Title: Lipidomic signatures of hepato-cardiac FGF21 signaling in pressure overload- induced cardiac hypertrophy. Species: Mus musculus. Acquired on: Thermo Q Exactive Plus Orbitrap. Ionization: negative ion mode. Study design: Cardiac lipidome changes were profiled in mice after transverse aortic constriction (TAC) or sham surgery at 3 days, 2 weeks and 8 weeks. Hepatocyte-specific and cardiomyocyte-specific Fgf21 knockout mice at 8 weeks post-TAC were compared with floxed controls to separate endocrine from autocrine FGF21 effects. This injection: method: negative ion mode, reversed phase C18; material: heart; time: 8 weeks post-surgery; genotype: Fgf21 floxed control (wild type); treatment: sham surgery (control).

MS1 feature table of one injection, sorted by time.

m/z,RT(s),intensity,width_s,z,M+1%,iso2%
236.995,346,1.0e5,7,-,-,-
387.027,346,9.9e4,28,-,-,-
204.989,346,9.7e4,18,-,-,-
197.002,346,8.1e4,58,-,-,-
840.622,346,8.0e4,46,-,-,-
222.999,346,7.5e4,31,-,-,-
455.405,347,9.4e4,15,-,-,-
273.017,347,8.9e4,30,-,-,-
487.020,347,8.1e4,8,-,-,-
529.031,347,7.8e4,21,-,-,-
593.044,347,7.3e4,28,-,-,-
511.040,347,7.3e4,13,-,-,-
413.025,347,7.1e4,5,-,-,-
315.008,347,6.7e4,37,-,-,-
726.645,348,6.5e4,15,-,-,-
201.940,349,4.9e5,51,-,-,-
733.503,349,2.2e5,12,-,-,-
234.929,349,1.5e5,9,-,-,-
180.972,349,2.0e5,10,-,-,-
1000.492,349,2.0e5,15,-,-,-
802.539,349,1.8e5,11,-,-,-
224.879,351,3.2e5,11,-,-,-
709.647,352,1.4e5,11,-,-,-
849.744,352,1.3e5,9,-,-,-
744.498,352,3.0e5,9,-,-,-
178.887,352,2.8e5,15,-,-,-
221.878,352,2.8e5,13,-,-,-
834.567,352,2.3e5,9,-,-,-
694.482,352,2.1e5,7,-,-,-
918.548,352,1.9e5,15,-,-,-
255.233,352,1.8e5,9,-,-,-
206.972,352,1.5e5,14,-,-,-
154.973,352,1.3e5,23,-,-,-
157.884,353,3.7e5,10,-,-,-
160.885,353,3.4e5,13,-,-,-
218.877,353,3.0e5,9,-,-,-
176.886,353,1.9e5,12,-,-,-
175.887,353,1.9e5,11,-,-,-
163.888,353,1.5e5,10,-,-,-
172.888,353,1.3e5,15,-,-,-
469.030,353,8.9e4,32,-,-,-
216.879,354,4.8e5,12,-,-,-
163.886,354,4.5e5,7,-,-,-
746.613,354,2.5e5,12,-,-,-
243.077,354,2.4e5,5,-,-,-
174.076,354,1.7e5,7,-,-,-
177.888,354,1.4e5,12,-,-,-
337.030,354,1.3e5,17,-,-,-
383.015,354,1.1e5,8,-,-,-
559.227,355,3.5e5,4,-,-,-
843.534,355,1.1e5,12,-,-,-
834.531,356,4.4e5,5,1,71,-
485.273,356,4.2e5,4,-,-,-
945.395,356,3.2e5,3,-,-,-
947.394,356,2.6e5,3,-,-,-
800.524,356,2.2e5,3,-,-,-
180.889,356,1.3e5,14,-,-,-
298.156,356,1.1e5,6,-,-,-
200.997,356,1.1e5,23,-,-,-
223.019,356,7.3e4,7,-,-,-
948.394,357,4.0e5,3,-,-,-
999.491,357,3.5e5,17,-,-,-
150.888,357,2.0e5,5,-,-,-
164.888,357,1.9e5,12,-,-,-
162.887,357,1.3e5,20,-,-,-
204.989,357,9.9e4,9,-,-,-
429.037,357,7.9e4,5,-,-,-
209.003,357,7.3e4,7,-,-,-
919.442,358,2.6e5,6,-,-,-
998.491,358,2.3e5,15,-,-,-
248.973,358,1.3e5,68,-,-,-
247.000,358,1.1e5,20,-,-,-
474.286,358,8.1e4,16,-,-,-
353.025,358,6.8e4,19,-,-,-
491.033,358,6.5e4,8,-,-,-
238.932,358,6.4e4,10,-,-,-
202.939,359,4.9e5,50,-,-,-
203.940,359,2.7e5,49,-,-,-
200.939,359,2.5e5,15,-,-,-
874.561,359,1.2e5,17,-,-,-
726.646,359,1.2e5,11,-,-,-
230.931,359,1.1e5,12,-,-,-
919.551,359,9.8e4,4,-,-,-
615.046,359,9.6e4,5,-,-,-
778.540,359,8.9e4,6,-,-,-
154.991,359,8.3e4,4,-,-,-
401.006,359,8.1e4,21,-,-,-
529.031,359,8.0e4,9,-,-,-
248.999,359,6.1e4,4,-,-,-
198.941,359,4.8e5,35,-,-,-
192.889,359,3.4e5,19,-,-,-
236.930,359,2.1e5,33,-,-,-
822.567,359,1.5e5,8,-,-,-
170.986,359,1.4e5,72,-,-,-
233.004,359,1.3e5,8,-,-,-
234.929,359,1.1e5,13,-,-,-
250.995,359,9.2e4,7,-,-,-
358.997,359,8.7e4,5,-,-,-
451.039,359,8.7e4,8,-,-,-
239.014,359,8.4e4,6,-,-,-
635.054,359,8.3e4,3,-,-,-
307.002,359,7.5e4,3,-,-,-
675.047,359,7.3e4,17,-,-,-
511.040,359,7.3e4,20,-,-,-
391.003,359,7.0e4,3,-,-,-
222.999,359,6.9e4,21,-,-,-
559.021,359,6.9e4,8,-,-,-
575.016,359,6.7e4,7,-,-,-
710.650,359,6.7e4,17,-,-,-
505.012,360,6.2e4,3,-,-,-
187.888,362,4.7e5,18,-,-,-
206.942,362,2.7e5,44,-,-,-
355.020,362,1.4e5,18,-,-,-
291.007,362,1.2e5,21,-,-,-
944.564,362,1.0e5,9,-,-,-
340.860,362,7.6e4,8,-,-,-
174.955,363,1.1e5,19,-,-,-
541.051,363,6.2e4,19,-,-,-
990.554,364,1.7e5,8,1,70,-
893.567,364,1.4e5,10,1,55,-
235.000,364,6.4e4,17,-,-,-
744.498,364,3.8e5,6,-,-,-
816.556,364,2.6e5,9,1,59,-
814.561,364,1.5e5,10,-,-,-
866.548,364,1.1e5,8,-,-,-
233.930,364,1.0e5,13,-,-,-
162.998,364,8.2e4,21,-,-,-
565.049,364,7.8e4,20,-,-,-
369.036,364,7.5e4,12,-,-,-
283.001,364,7.2e4,17,-,-,-
625.050,364,6.4e4,19,-,-,-
383.354,365,2.3e5,16,-,-,-
1025.508,365,1.8e5,8,1,64,32
1024.508,365,1.0e5,10,-,-,-
289.012,365,7.3e4,17,-,-,-
838.540,366,1.4e5,9,1,67,-
193.926,366,8.5e4,20,-,-,-
230.988,366,8.3e4,9,-,-,-
750.509,366,8.2e4,8,-,-,-
321.018,366,6.4e4,10,-,-,-
305.023,366,6.3e4,18,-,-,-
219.113,366,9.0e4,21,-,-,-
371.015,366,7.1e4,16,-,-,-
342.855,367,9.2e4,12,-,-,-
579.028,367,7.6e4,20,-,-,-
161.884,368,4.1e5,13,-,-,-
762.601,368,2.1e5,10,1,66,-
323.014,368,9.8e4,21,-,-,-
214.993,368,9.2e4,11,-,-,-
384.357,368,7.5e4,15,-,-,-
341.858,368,6.8e4,9,-,-,-
814.540,369,1.1e5,5,-,-,-
839.619,369,1.1e5,11,1,69,-
419.033,369,7.1e4,18,-,-,-
356.999,369,7.0e4,11,-,-,-
230.988,369,6.7e4,4,-,-,-
166.086,369,6.5e4,17,-,-,-
843.593,369,3.8e5,12,1,55,22
859.588,369,3.6e5,14,1,66,-
178.857,369,1.4e5,5,-,-,-
221.129,369,1.3e5,19,-,-,-
772.530,369,1.1e5,5,1,58,-
192.988,369,9.6e4,19,-,-,-
300.992,369,7.2e4,18,-,-,-
836.581,369,6.2e4,7,-,-,-
248.826,370,1.2e5,8,-,-,-
176.858,370,8.4e4,4,-,-,-
937.454,371,1.8e5,9,1,73,25
201.858,371,1.6e5,6,-,-,-
334.855,371,1.3e5,7,-,-,-
199.850,371,1.2e5,7,-,-,-
934.455,371,1.1e5,6,1,62,-
367.004,371,8.4e4,9,-,-,-
198.863,371,7.6e4,6,-,-,-
856.512,371,7.4e4,5,-,-,-
230.988,371,7.2e4,9,-,-,-
659.514,371,7.1e4,7,-,-,-
176.997,371,6.9e4,6,-,-,-
431.016,371,6.8e4,17,-,-,-
335.857,371,6.4e4,4,-,-,-
338.858,371,6.1e4,4,-,-,-
483.009,371,6.1e4,20,-,-,-
242.906,372,2.4e5,7,-,-,-
243.824,372,2.2e5,7,-,-,-
240.825,372,2.0e5,8,-,-,-
455.404,372,2.0e5,20,-,-,-
244.823,372,1.9e5,8,-,-,-
936.456,372,1.6e5,7,-,-,-
746.613,372,1.4e5,5,-,-,-
176.858,372,1.2e5,7,-,-,-
182.855,372,1.1e5,12,-,-,-
207.878,372,1.0e5,8,-,-,-
330.858,372,9.9e4,8,-,-,-
258.901,372,9.8e4,8,-,-,-
279.172,372,9.2e4,18,-,-,-
332.856,372,7.2e4,4,-,-,-
204.878,372,7.2e4,7,-,-,-
209.004,372,6.2e4,12,-,-,-
246.824,373,3.4e5,7,-,-,-
810.566,373,3.1e5,7,1,47,-
791.543,373,2.7e5,9,1,25,-
182.861,373,1.6e5,10,-,-,-
336.856,373,1.6e5,6,-,-,-
245.824,373,1.5e5,7,-,-,-
210.848,373,1.4e5,6,-,-,-
759.519,373,1.2e5,11,-,-,-
242.823,373,1.1e5,8,-,-,-
161.912,373,1.1e5,7,-,-,-
333.856,373,1.0e5,8,-,-,-
214.846,373,8.9e4,8,-,-,-
211.846,373,7.6e4,4,-,-,-
838.561,373,6.9e4,13,-,-,-
203.877,373,6.9e4,5,-,-,-
341.004,374,9.2e4,21,-,-,-
861.593,374,7.1e4,13,1,87,-
184.858,374,7.0e4,7,-,-,-
201.879,374,6.9e4,6,-,-,-
333.018,374,6.6e4,16,-,-,-
159.055,374,6.5e4,18,-,-,-
174.860,375,2.5e5,10,-,-,-
208.848,375,7.8e4,5,-,-,-
180.855,375,7.6e4,9,-,-,-
159.978,375,7.0e4,16,-,-,-
659.036,375,6.8e4,10,-,-,-
911.438,375,3.3e5,14,1,74,-
178.858,375,2.7e5,8,-,-,-
910.439,375,1.6e5,14,-,-,-
210.848,375,1.4e5,4,-,-,-
206.850,375,1.2e5,10,-,-,-
179.856,375,9.1e4,8,-,-,-
456.408,375,7.3e4,17,-,-,-
212.997,375,7.1e4,12,-,-,-
789.696,376,2.1e5,9,-,-,-
746.614,376,1.3e5,4,-,-,-
599.392,376,1.1e5,4,-,-,-
259.001,376,1.0e5,4,-,-,-
413.026,376,8.9e4,3,-,-,-
790.701,377,3.4e5,12,1,69,-
725.045,377,7.4e4,8,-,-,-
609.039,377,6.9e4,10,-,-,-
780.518,378,2.6e5,12,-,-,-
502.405,378,1.9e5,6,-,-,-
349.013,378,9.5e4,13,-,-,-
381.020,378,6.9e4,16,-,-,-
171.019,379,6.5e4,5,-,-,-
860.440,379,2.9e5,10,1,80,-
830.496,379,2.0e5,11,-,-,-
753.553,379,1.6e5,7,-,-,-
880.435,379,1.1e5,9,-,-,-
503.016,379,7.5e4,18,-,-,-
985.475,380,4.6e5,6,1,48,-
935.393,380,3.8e5,11,-,-,-
861.550,380,1.0e5,7,-,-,-
327.233,381,1.5e5,6,-,-,-
796.529,381,1.3e5,8,-,-,-
975.490,381,1.2e5,14,-,-,-
921.460,381,2.0e5,6,-,-,-
255.233,381,1.4e5,11,-,-,-
529.030,381,9.5e4,9,-,-,-
363.029,381,8.9e4,6,-,-,-
473.283,382,2.7e5,4,-,-,-
816.533,382,1.8e5,6,-,-,-
299.016,382,1.3e5,7,-,-,-
317.007,382,1.1e5,13,-,-,-
463.022,382,1.0e5,11,-,-,-
878.429,383,3.9e5,11,1,57,-
849.548,383,1.2e5,9,-,-,-
495.029,383,1.1e5,13,-,-,-
761.818,383,9.7e4,10,-,-,-
843.552,384,1.6e5,11,-,-,-
806.535,384,2.5e5,6,-,-,-
209.849,384,1.6e5,26,-,-,-
619.022,384,7.8e4,5,-,-,-
874.561,384,6.4e4,6,-,-,-
758.514,385,3.2e5,10,-,-,-
176.858,385,1.4e5,7,-,-,-
247.000,385,1.1e5,10,-,-,-
180.855,385,8.6e4,13,-,-,-
541.051,385,8.0e4,5,-,-,-
587.035,385,7.5e4,19,-,-,-
195.007,385,6.5e4,40,-,-,-
186.998,385,6.4e4,9,-,-,-
206.850,386,1.3e5,14,-,-,-
336.856,386,7.1e4,5,-,-,-
399.011,386,6.1e4,12,-,-,-
178.857,387,2.6e5,9,-,-,-
158.892,387,2.4e5,5,-,-,-
792.555,387,1.9e5,9,-,-,-
211.849,387,8.9e4,12,-,-,-
747.566,387,7.5e4,4,-,-,-
759.517,388,1.8e5,10,-,-,-
179.859,388,1.5e5,28,-,-,-
210.847,388,1.2e5,7,-,-,-
501.036,388,8.3e4,11,-,-,-
180.988,388,6.9e4,4,-,-,-
214.993,388,6.6e4,5,-,-,-
180.858,389,5.0e5,14,-,-,-
818.535,389,4.6e5,18,1,52,23
937.454,389,4.5e5,8,1,50,-
177.859,389,3.2e5,16,-,-,-
886.455,389,2.9e5,8,1,46,-
580.495,389,2.0e5,6,-,-,-
936.455,389,1.8e5,9,-,-,-
182.860,389,1.8e5,11,-,-,-
786.566,389,1.6e5,9,-,-,-
856.512,389,1.6e5,7,-,-,-
246.823,389,1.4e5,10,-,-,-
182.855,389,1.4e5,6,-,-,-
214.851,389,1.2e5,13,-,-,-
244.823,389,1.2e5,10,-,-,-
413.026,389,9.3e4,17,-,-,-
176.858,389,9.2e4,12,-,-,-
208.848,389,8.8e4,10,-,-,-
242.906,389,8.0e4,9,-,-,-
589.032,389,7.9e4,8,-,-,-
559.041,389,7.0e4,17,-,-,-
449.007,389,6.9e4,8,-,-,-
904.444,391,3.8e5,9,1,62,-
547.022,391,8.9e4,18,-,-,-
731.623,391,8.6e4,18,-,-,-
603.048,391,7.5e4,16,-,-,-
699.066,391,6.3e4,10,-,-,-
772.529,392,4.7e5,7,1,40,-
356.999,392,9.2e4,18,-,-,-
577.032,392,8.5e4,16,-,-,-
491.017,392,7.9e4,13,-,-,-
243.824,392,7.4e4,8,-,-,-
245.824,392,6.9e4,8,-,-,-
857.514,393,1.0e5,3,-,-,-
744.564,393,9.5e4,6,-,-,-
267.009,393,8.6e4,15,-,-,-
323.013,393,8.2e4,9,-,-,-
792.536,393,4.3e5,11,-,-,-
919.400,393,2.1e5,6,-,-,-
527.035,393,1.2e5,4,-,-,-
349.013,393,1.2e5,10,-,-,-
551.034,393,8.6e4,20,-,-,-
906.451,393,8.5e4,7,-,-,-
377.045,393,7.2e4,13,-,-,-
661.032,393,6.8e4,22,-,-,-
212.849,394,2.3e5,16,-,-,-
832.551,394,1.3e5,7,-,-,-
212.997,394,9.4e4,11,-,-,-
601.031,394,9.2e4,28,-,-,-
188.997,394,8.9e4,21,-,-,-
395.035,394,6.9e4,24,-,-,-
517.031,394,6.2e4,10,-,-,-
774.545,395,4.0e5,6,1,59,-
923.400,395,2.8e5,8,1,93,-
922.400,395,2.2e5,6,-,-,-
921.399,395,1.3e5,4,-,-,-
743.530,395,1.1e5,8,-,-,-
255.233,395,1.1e5,5,-,-,-
170.990,395,9.5e4,9,-,-,-
427.041,395,8.3e4,4,-,-,-
625.050,395,7.9e4,42,-,-,-
742.521,395,7.7e4,10,-,-,-
647.457,395,7.1e4,6,-,-,-
549.038,395,6.5e4,7,-,-,-
206.988,395,6.5e4,33,-,-,-
207.004,395,6.2e4,34,-,-,-
742.541,396,4.9e5,8,-,-,-
774.531,396,1.5e5,8,1,74,-
150.888,396,1.2e5,10,-,-,-
691.042,396,1.1e5,8,-,-,-
593.044,396,7.8e4,42,-,-,-
293.180,396,7.3e4,9,-,-,-
575.053,396,6.7e4,34,-,-,-
948.543,396,2.1e5,8,1,90,-
917.542,396,9.9e4,10,-,-,-
200.997,396,9.1e4,70,-,-,-
152.996,396,8.7e4,13,-,-,-
317.007,396,8.3e4,21,-,-,-
197.002,396,7.6e4,79,-,-,-
793.539,397,9.3e4,16,-,-,-
229.009,397,8.5e4,45,-,-,-
391.003,397,8.2e4,17,-,-,-
743.544,398,1.8e5,9,-,-,-
983.496,398,1.4e5,9,1,53,-
297.244,398,6.5e4,12,-,-,-
916.539,398,2.4e5,10,-,-,-
951.491,398,1.7e5,10,1,61,-
820.555,398,1.1e5,8,-,-,-
321.018,398,9.0e4,11,-,-,-
367.004,398,7.9e4,16,-,-,-
385.031,398,7.5e4,12,-,-,-
245.004,398,7.4e4,20,-,-,-
675.047,398,7.4e4,25,-,-,-
557.025,398,7.3e4,6,-,-,-
609.039,398,6.1e4,28,-,-,-
950.492,400,1.1e5,9,-,-,-
599.035,400,6.7e4,7,-,-,-
623.034,400,6.5e4,9,-,-,-
819.553,400,1.3e5,9,-,-,-
868.535,400,1.3e5,16,1,51,-
323.014,400,9.5e4,27,-,-,-
811.533,401,4.8e5,14,1,29,-
201.940,401,3.6e5,31,-,-,-
766.539,401,1.1e5,8,1,47,-
291.007,401,1.0e5,13,-,-,-
